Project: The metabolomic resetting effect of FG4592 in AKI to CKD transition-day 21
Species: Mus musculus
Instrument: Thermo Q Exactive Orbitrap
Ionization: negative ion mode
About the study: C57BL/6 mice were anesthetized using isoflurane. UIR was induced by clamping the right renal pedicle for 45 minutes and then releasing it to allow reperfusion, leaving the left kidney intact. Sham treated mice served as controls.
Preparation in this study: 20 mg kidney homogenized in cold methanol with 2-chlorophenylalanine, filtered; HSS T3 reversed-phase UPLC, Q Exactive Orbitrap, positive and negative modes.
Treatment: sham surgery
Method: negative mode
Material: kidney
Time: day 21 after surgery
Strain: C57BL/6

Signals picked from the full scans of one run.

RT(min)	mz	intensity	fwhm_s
12.20	147.564	2.0e5	4
12.20	323.022	1.7e5	15
12.20	473.039	1.7e5	31
12.20	367.244	1.6e5	7
12.20	270.208	1.6e5	5
12.20	407.248	1.3e5	81
12.20	214.859	1.3e5	8
12.20	229.181	1.3e5	12
12.20	608.740	1.2e5	4
12.20	148.060	1.2e5	414
12.20	434.259	1.1e5	11
12.20	410.259	1.1e5	11
12.20	331.978	1.0e5	10
12.20	475.036	9.9e4	17
12.20	273.884	7.8e4	8
12.20	102.026	7.7e4	88
12.20	196.984	7.1e4	83
12.20	337.239	6.6e4	5
12.20	274.881	2.8e4	7
12.23	272.884	3.5e5	11
12.23	293.179	2.5e5	6
12.23	462.291	1.6e5	12
12.23	299.260	1.2e5	19
12.23	218.852	8.6e4	7
12.23	424.238	8.6e4	31
12.23	149.023	7.1e4	40
12.23	396.062	6.5e4	41
12.23	239.129	5.7e4	10
12.23	305.177	5.3e4	10
12.23	196.894	4.7e4	7
12.23	200.858	4.6e4	8
12.23	162.030	4.2e4	21
12.23	369.242	4.0e4	10
12.25	217.854	2.9e5	10
12.25	353.980	2.9e5	8
12.25	294.832	2.6e5	10
12.25	416.248	9.1e4	15
12.25	238.913	8.8e4	16
12.25	388.974	5.8e4	17
12.25	309.208	5.5e4	37
12.25	305.097	5.4e4	27
12.25	253.181	4.8e4	9
12.25	386.977	4.5e4	12
12.25	213.113	3.6e4	44
12.28	605.758	3.2e5	6
12.28	582.253	2.0e5	9
12.28	310.988	1.1e5	9
12.28	422.259	1.0e5	6
12.28	394.244	6.1e4	7
12.28	157.050	4.9e4	38
12.28	360.085	3.8e4	13
12.28	291.197	3.6e4	14
12.28	251.165	3.2e4	12
12.30	291.161	1.6e5	15
12.30	408.920	7.9e4	19
12.30	428.249	7.7e4	12
12.30	134.888	6.9e4	21
12.30	286.081	4.4e4	50
12.33	122.023	4.1e5	111
12.33	142.923	3.5e5	40
12.33	422.081	3.3e5	61
12.33	96.008	2.3e5	138
12.33	124.003	1.8e5	74
12.33	500.058	1.4e5	30
12.33	575.053	1.3e5	42
12.33	397.058	1.3e5	52
12.33	410.917	5.1e4	17
12.33	424.078	4.9e4	20
12.33	283.192	4.6e4	17
12.35	263.166	2.5e5	6
12.35	160.061	6.4e4	88
12.35	422.223	4.9e4	20
12.35	187.051	3.2e4	18
12.35	153.066	3.1e4	12
12.38	134.864	1.1e5	40
12.38	223.134	7.3e4	6
12.38	150.000	5.7e4	34
12.38	233.155	5.1e4	56
12.38	185.093	4.9e4	15
12.40	377.071	2.7e5	8
12.40	533.006	6.4e4	32
12.40	132.065	3.7e4	12
12.40	134.035	3.7e4	68
12.40	353.180	3.6e4	12
12.43	448.275	2.3e5	12
12.43	153.867	1.5e5	54
12.43	422.936	1.4e5	16
12.43	202.965	1.4e5	43
12.43	578.348	1.1e5	42
12.43	420.939	9.1e4	18
12.43	424.933	9.1e4	16
12.43	125.899	6.3e4	15
12.43	189.041	4.7e4	48
12.43	151.889	4.1e4	14
12.43	152.071	3.2e4	14
12.46	305.083	2.4e5	5
12.46	590.348	1.6e5	25
12.46	199.804	1.5e5	25
12.46	112.014	5.3e4	25
12.46	150.049	4.1e4	54
12.46	255.823	4.1e4	18
12.46	127.896	3.7e4	21
12.46	180.029	3.1e4	11
12.46	546.283	2.8e4	15
12.48	201.906	5.5e4	25
12.48	148.905	3.6e4	36
12.48	167.931	3.5e4	14
12.48	397.219	2.9e4	11
12.51	484.304	4.2e5	6
12.51	215.051	1.4e5	7
12.51	423.081	8.0e4	62
12.51	308.993	6.1e4	23
12.51	119.946	4.8e4	26
12.51	143.053	4.4e4	45
12.51	223.046	4.2e4	20
12.51	133.922	3.3e4	12
12.53	239.129	6.6e5	7
12.53	406.264	6.2e5	9
12.53	195.138	2.0e5	6
12.53	241.181	1.1e5	12
12.53	216.013	6.8e4	31
12.53	138.030	4.1e4	51
12.53	134.024	3.8e4	11
12.53	432.195	3.4e4	10
12.53	181.062	3.1e4	37
12.56	297.048	5.7e5	3
12.56	99.924	5.3e5	83
12.56	197.807	3.2e5	26
12.56	338.983	3.1e5	5
12.56	430.264	1.6e5	13
12.56	223.028	1.3e5	3
12.56	405.151	1.2e5	5
12.56	544.351	9.8e4	51
12.56	146.907	9.7e4	39
12.56	452.280	8.5e4	84
12.56	564.332	4.7e4	52
12.56	82.953	3.9e4	22
12.56	426.929	3.7e4	10
12.58	195.810	2.6e5	25
12.58	437.288	2.2e5	25
12.58	359.224	9.2e4	6
12.58	190.014	6.8e4	29
12.58	570.380	6.7e4	23
12.58	205.087	6.4e4	30
12.58	636.390	3.8e4	19
12.58	652.385	3.6e4	10
12.58	159.055	3.6e4	11
12.58	162.030	3.2e4	14
12.58	227.165	3.1e4	5
12.58	146.965	3.1e5	31
12.58	166.025	4.5e4	28
12.58	172.061	4.2e4	21
12.60	328.196	6.4e5	4
12.60	249.150	1.2e5	11
12.60	134.888	6.0e4	40
12.60	501.058	5.6e4	43
12.60	180.841	4.5e4	16
12.60	115.058	4.3e4	28
12.60	176.034	3.6e4	16
12.60	161.023	3.6e4	5
12.63	166.050	3.5e5	7
12.63	161.913	2.2e5	107
12.63	333.208	9.7e4	17
12.63	118.964	6.3e4	71
12.63	165.030	4.9e4	40
12.63	139.050	4.6e4	46
12.63	183.076	4.1e4	19
12.63	527.356	3.7e4	30
12.63	199.036	3.6e4	56
12.65	155.865	9.5e4	34
12.65	456.897	8.2e4	17
12.65	335.224	6.8e4	7
12.65	482.048	5.9e4	49
12.65	424.078	5.7e4	19
12.67	512.337	8.5e4	16
12.67	450.291	7.0e4	9
12.67	458.894	6.8e4	17
12.67	409.264	6.4e4	19
12.67	544.103	6.2e4	39
12.67	586.328	5.4e4	53
12.67	157.900	4.7e4	20
12.67	200.949	4.3e4	23
12.67	293.213	3.4e4	20
12.69	516.087	1.3e5	44
12.69	462.291	5.6e4	6
12.69	83.024	5.2e4	43
12.69	524.337	4.9e4	19
12.69	186.077	4.1e4	25
12.72	125.899	6.1e4	19
12.72	487.091	4.9e4	29
12.72	169.015	3.4e4	10
12.74	518.084	5.6e4	38
12.74	118.015	5.1e4	37
12.76	311.224	1.1e5	15
12.76	552.369	9.0e4	52
12.76	465.057	4.2e4	17
12.79	420.280	3.8e5	11
12.79	530.303	2.0e5	12
12.79	557.322	1.3e5	15
12.79	608.320	1.3e5	14
